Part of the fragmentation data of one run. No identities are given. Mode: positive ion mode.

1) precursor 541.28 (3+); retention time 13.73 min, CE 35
# ++++, over 50%
736.92
# ++, 5 to 20%
491.60 / 509.93 / 526.16 / 680.20
# +, up to 5%
453.52 / 498.14 / 511.32 / 525.14 / 582.94 / 626.39

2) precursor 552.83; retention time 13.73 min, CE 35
# ++++, over 50%
251.27 / 324.20 / 457.09 / 519.83 / 538.16 / 543.61
# +++, 20 to 50%
168.14 / 210.37 / 325.21 / 332.62 / 374.22 / 376.17 / 379.21 / 389.63 / 421.35 / 424.90 / 425.82 / 426.58 / 460.51 / 462.89 / 466.59 / 468.23 / 469.92 / 487.78 / 489.07 / 489.98 / 494.73 / 495.84 / 503.72 / 504.51 / 526.54 / 533.46 / 535.26
# ++, 5 to 20%
390.67 / 439.58 / 528.35

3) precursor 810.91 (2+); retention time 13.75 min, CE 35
# ++++, over 50%
680.02 / 736.33 / 737.03
# +++, 20 to 50%
788.13 / 1164.57
# ++, 5 to 20%
308.23 / 665.82 / 666.52 / 680.90 / 722.53 / 727.60 / 788.90 / 793.23 / 994.35 / 1065.43 / 1066.52 / 1165.64 / 1221.58 / 1222.62
# +, up to 5%
421.29 / 439.47 / 456.32 / 538.28 / 555.28 / 609.43 / 671.29 / 723.50 / 728.40 / 764.32 / 794.15 / 801.64 / 995.58 / 1137.60 / 1166.55 / 1223.46 / 1358.48

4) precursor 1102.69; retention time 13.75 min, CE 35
# ++++, over 50%
665.27 / 666.26
# +++, 20 to 50%
485.32 / 647.31 / 648.33 / 1084.67
# ++, 5 to 20%
339.11 / 486.22 / 607.31 / 891.39 / 892.27 / 893.35 / 971.39 / 1043.57 / 1044.48 / 1083.54
# +, up to 5%
340.16 / 372.34 / 391.17 / 487.32 / 504.25 / 515.51 / 536.26 / 598.31 / 608.40 / 619.31 / 632.53 / 745.51 / 834.35 / 859.42 / 874.60 / 876.30 / 970.36 / 988.54 / 989.38 / 1074.57

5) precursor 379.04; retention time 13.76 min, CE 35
# ++++, over 50%
311.03
# +++, 20 to 50%
310.12

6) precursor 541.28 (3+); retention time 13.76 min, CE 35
# ++++, over 50%
737.04
# +++, 20 to 50%
736.44
# ++, 5 to 20%
491.52 / 510.09 / 525.78 / 680.25
# +, up to 5%
449.40 / 456.41 / 482.28 / 484.20 / 498.15 / 519.57 / 526.42 / 529.61 / 583.02 / 626.19 / 627.35 / 1066.48 / 1221.53

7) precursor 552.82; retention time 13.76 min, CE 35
# ++++, over 50%
324.38 / 325.39 / 481.14 / 519.75 / 533.74 / 538.26 / 542.28
# +++, 20 to 50%
252.26 / 421.75 / 425.84 / 431.49 / 438.94 / 451.40 / 481.92 / 495.18 / 495.89 / 498.79 / 518.60 / 520.90 / 529.98 / 535.98 / 540.26
# ++, 5 to 20%
223.18 / 376.29 / 411.99 / 414.31 / 432.95 / 436.86 / 457.06 / 461.02 / 478.96 / 489.97 / 491.12 / 492.39 / 524.44 / 543.48

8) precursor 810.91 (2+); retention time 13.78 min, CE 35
# ++++, over 50%
736.55
# +++, 20 to 50%
679.87 / 680.51
# ++, 5 to 20%
666.02 / 722.60 / 737.50 / 787.98 / 788.59 / 793.14 / 801.93 / 1065.40 / 1164.53 / 1165.56 / 1221.59
# +, up to 5%
308.19 / 399.24 / 439.18 / 456.32 / 538.24 / 555.31 / 626.40 / 657.78 / 666.90 / 671.54 / 727.37 / 728.14 / 780.11 / 793.85 / 794.64 / 994.36 / 995.41 / 1066.50 / 1136.60 / 1166.63 / 1222.72 / 1359.71

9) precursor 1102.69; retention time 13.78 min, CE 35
# ++++, over 50%
665.30 / 666.31
# +++, 20 to 50%
647.35 / 1084.72
# ++, 5 to 20%
339.24 / 485.31 / 486.25 / 504.21 / 607.38 / 648.44 / 892.43 / 1043.58 / 1044.49 / 1083.55
# +, up to 5%
340.22 / 357.21 / 391.23 / 487.27 / 505.39 / 514.42 / 515.35 / 598.35 / 599.29 / 608.27 / 632.33 / 745.91 / 834.46 / 874.57 / 876.47 / 891.25 / 893.35 / 970.49 / 971.53 / 989.49 / 1073.39 / 1074.48

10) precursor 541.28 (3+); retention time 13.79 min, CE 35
# ++++, over 50%
736.72
# ++, 5 to 20%
491.53 / 509.84 / 525.80 / 680.20 / 737.43
# +, up to 5%
453.84 / 474.97 / 482.20 / 497.77 / 498.39 / 582.88 / 626.38 / 627.39 / 728.31 / 808.46

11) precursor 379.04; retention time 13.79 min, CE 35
# ++++, over 50%
311.02
# +++, 20 to 50%
310.16

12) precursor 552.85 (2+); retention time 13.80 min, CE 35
# ++++, over 50%
575.47 / 690.52
# +++, 20 to 50%
451.25 / 472.10 / 533.79 / 542.14 / 632.05 / 701.88 / 821.25
# ++, 5 to 20%
210.40 / 240.21 / 325.46 / 352.06 / 420.65 / 457.27 / 498.75 / 506.51 / 529.49 / 534.72 / 536.04 / 538.77 / 541.48 / 543.63 / 599.97 / 605.26 / 621.73 / 654.29 / 669.46 / 676.35 / 677.02 / 682.07 / 746.87 / 756.95 / 780.38 / 861.41 / 990.39

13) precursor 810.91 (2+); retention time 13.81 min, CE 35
# ++++, over 50%
680.12 / 736.57
# ++, 5 to 20%
665.97 / 680.90 / 722.42 / 723.14 / 727.64 / 737.39 / 787.88 / 788.66 / 793.28 / 793.96 / 1065.50 / 1164.56 / 1165.55 / 1221.54
# +, up to 5%
308.12 / 407.30 / 439.33 / 538.32 / 555.27 / 609.42 / 666.95 / 671.22 / 713.57 / 728.40 / 792.67 / 801.44 / 802.06 / 994.43 / 995.53 / 1037.64 / 1066.52 / 1166.56 / 1222.50 / 1223.68

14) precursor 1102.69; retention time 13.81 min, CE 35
# ++++, over 50%
665.35 / 666.33
# +++, 20 to 50%
485.29 / 648.40 / 1084.63
# ++, 5 to 20%
339.18 / 486.31 / 514.23 / 607.36 / 608.33 / 647.32 / 892.44 / 893.42 / 971.59 / 989.51 / 1043.84 / 1044.59 / 1083.59
# +, up to 5%
309.05 / 372.37 / 457.35 / 487.31 / 504.20 / 505.18 / 515.27 / 536.07 / 537.23 / 599.44 / 632.38 / 633.41 / 730.48 / 745.59 / 746.56 / 875.57 / 876.39 / 1074.58

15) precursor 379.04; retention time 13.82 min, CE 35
# ++++, over 50%
311.00
# +++, 20 to 50%
309.98

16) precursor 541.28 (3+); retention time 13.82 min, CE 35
# ++++, over 50%
736.76
# +++, 20 to 50%
737.49
# ++, 5 to 20%
491.68 / 510.10 / 525.58
# +, up to 5%
407.10 / 453.94 / 455.00 / 482.42 / 489.24 / 497.82 / 498.88 / 504.24 / 523.16 / 526.33 / 529.67 / 583.20 / 626.14 / 667.79 / 680.24 / 1222.70

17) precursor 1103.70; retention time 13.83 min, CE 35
# ++++, over 50%
666.39 / 667.39
# +++, 20 to 50%
665.44 / 1085.83
# ++, 5 to 20%
339.40 / 486.33 / 487.63 / 599.44 / 647.22 / 648.34 / 649.43 / 835.20 / 861.27 / 892.45 / 893.47 / 894.47 / 972.38 / 1045.56 / 1085.05
# +, up to 5%
327.38 / 340.31 / 393.45 / 485.29 / 488.42 / 505.37 / 600.38 / 608.28 / 618.45 / 620.22 / 633.29 / 638.51 / 875.43 / 971.58 / 1044.80 / 1075.60 / 1083.92

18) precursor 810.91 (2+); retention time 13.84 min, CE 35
# ++++, over 50%
680.11 / 736.36 / 737.06
# +++, 20 to 50%
666.15 / 722.63 / 788.12 / 1164.55
# ++, 5 to 20%
727.74 / 789.04 / 792.95 / 793.61 / 801.65 / 994.46 / 1065.48 / 1066.54 / 1165.49 / 1221.61 / 1222.53
# +, up to 5%
308.17 / 421.30 / 439.01 / 456.28 / 538.32 / 555.35 / 609.36 / 666.98 / 671.20 / 681.20 / 713.63 / 723.50 / 728.49 / 802.42 / 995.55 / 1067.43 / 1166.36 / 1358.61

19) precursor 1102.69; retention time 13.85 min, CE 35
# ++++, over 50%
665.31 / 666.27
# +++, 20 to 50%
485.36 / 647.22 / 648.27 / 1044.41 / 1084.77
# ++, 5 to 20%
339.31 / 486.39 / 504.28 / 607.41 / 608.40 / 891.53 / 892.52 / 893.48 / 971.57 / 1043.34 / 1083.85
# +, up to 5%
340.25 / 357.13 / 391.25 / 487.37 / 505.31 / 536.14 / 537.42 / 598.33 / 599.38 / 633.51 / 745.50 / 746.33 / 860.51 / 874.28 / 875.29 / 970.68 / 989.47 / 1073.96

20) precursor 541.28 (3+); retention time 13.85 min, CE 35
# ++++, over 50%
736.80
# ++, 5 to 20%
491.54 / 509.90 / 525.88 / 680.38 / 737.47
# +, up to 5%
475.04 / 498.02 / 583.16 / 626.54 / 681.15

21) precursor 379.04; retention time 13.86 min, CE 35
# ++++, over 50%
310.96
# +++, 20 to 50%
309.99

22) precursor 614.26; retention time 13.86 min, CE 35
# ++++, over 50%
567.55 / 596.60
# +++, 20 to 50%
399.39 / 400.22 / 448.33 / 451.51 / 483.01 / 578.63 / 597.50
# ++, 5 to 20%
174.93 / 196.24 / 201.13 / 236.08 / 246.39 / 322.82 / 338.22 / 366.37 / 369.17 / 370.33 / 379.03 / 398.25 / 441.16 / 449.37 / 450.46 / 456.30 / 466.35 / 467.18 / 479.05 / 492.29 / 530.11 / 531.04 / 558.27 / 562.81 / 582.70 / 584.90 / 595.22

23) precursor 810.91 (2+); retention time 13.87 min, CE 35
# ++++, over 50%
680.02 / 736.61
# +++, 20 to 50%
788.17
# ++, 5 to 20%
666.01 / 680.92 / 722.58 / 737.40 / 793.15 / 1065.49 / 1164.54 / 1165.56 / 1221.54
# +, up to 5%
308.25 / 399.51 / 439.18 / 456.32 / 538.29 / 555.25 / 657.54 / 666.92 / 671.66 / 723.55 / 727.66 / 728.43 / 779.24 / 780.17 / 789.06 / 794.11 / 802.09 / 994.50 / 995.48 / 1066.60 / 1136.44 / 1166.46 / 1222.55 / 1359.75

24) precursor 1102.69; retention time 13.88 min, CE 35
# ++++, over 50%
665.33 / 666.37
# +++, 20 to 50%
485.37 / 648.40 / 1084.48
# ++, 5 to 20%
339.16 / 486.35 / 487.28 / 505.16 / 607.31 / 608.33 / 647.72 / 860.56 / 893.50 / 971.64 / 989.10 / 1044.44 / 1074.51
# +, up to 5%
358.35 / 372.16 / 392.23 / 429.38 / 456.52 / 514.58 / 518.55 / 536.32 / 537.59 / 598.66 / 600.01 / 712.94 / 714.58 / 730.64 / 746.54 / 835.30 / 876.39 / 892.39

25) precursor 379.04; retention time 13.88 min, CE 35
# ++++, over 50%
311.04
# +++, 20 to 50%
310.05

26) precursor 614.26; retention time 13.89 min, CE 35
# ++++, over 50%
596.36
# +++, 20 to 50%
237.40 / 286.40 / 368.51 / 369.33 / 370.26 / 376.11 / 398.50 / 399.30 / 451.12 / 452.33 / 457.35 / 554.97 / 558.40 / 568.03 / 581.38 / 588.42 / 593.53 / 597.45 / 605.12
# ++, 5 to 20%
207.22 / 298.28 / 307.85 / 312.27 / 315.04 / 324.78 / 339.35 / 384.27 / 434.38 / 437.26 / 450.31 / 453.00 / 456.31 / 458.27 / 552.35 / 599.16

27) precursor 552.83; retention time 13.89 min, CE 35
# ++++, over 50%
210.31 / 324.08 / 425.80 / 438.91 / 460.67 / 467.65 / 472.54 / 507.96 / 518.43 / 519.86 / 529.41 / 533.51 / 538.49 / 541.79 / 547.59
# +++, 20 to 50%
211.29 / 325.24 / 349.05 / 371.15 / 390.13 / 412.34 / 421.36 / 423.11 / 445.57 / 457.39 / 475.57 / 480.95 / 492.28 / 495.87 / 509.35 / 526.54 / 530.21 / 543.41
# ++, 5 to 20%
471.61 / 490.98 / 535.21

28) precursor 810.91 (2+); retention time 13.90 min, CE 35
# ++++, over 50%
736.67
# +++, 20 to 50%
680.07
# ++, 5 to 20%
666.09 / 680.91 / 723.12 / 788.13 / 793.25 / 1065.47 / 1164.56 / 1165.49 / 1221.57
# +, up to 5%
308.37 / 399.33 / 439.26 / 456.29 / 538.28 / 626.33 / 657.23 / 658.18 / 667.13 / 714.36 / 722.44 / 727.68 / 728.43 / 780.51 / 789.05 / 793.90 / 801.34 / 802.00 / 994.49 / 995.60 / 1066.47 / 1067.41 / 1166.63 / 1222.59 / 1358.56

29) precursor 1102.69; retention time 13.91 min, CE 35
# ++++, over 50%
665.26 / 666.35
# +++, 20 to 50%
485.48 / 647.26 / 648.38 / 1044.52 / 1084.69
# ++, 5 to 20%
339.21 / 486.44 / 505.19 / 607.33 / 608.42 / 892.43 / 893.62 / 971.51 / 1083.92
# +, up to 5%
357.19 / 372.30 / 391.37 / 392.29 / 487.26 / 504.29 / 514.34 / 536.35 / 598.49 / 632.49 / 633.26 / 730.42 / 746.51 / 817.35 / 874.80 / 875.52 / 891.39 / 989.53 / 1043.56 / 1074.66

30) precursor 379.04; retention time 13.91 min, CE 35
# ++++, over 50%
311.01
# +++, 20 to 50%
310.03

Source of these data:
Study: Comparison of leaf metabolites among spinach varieties 2
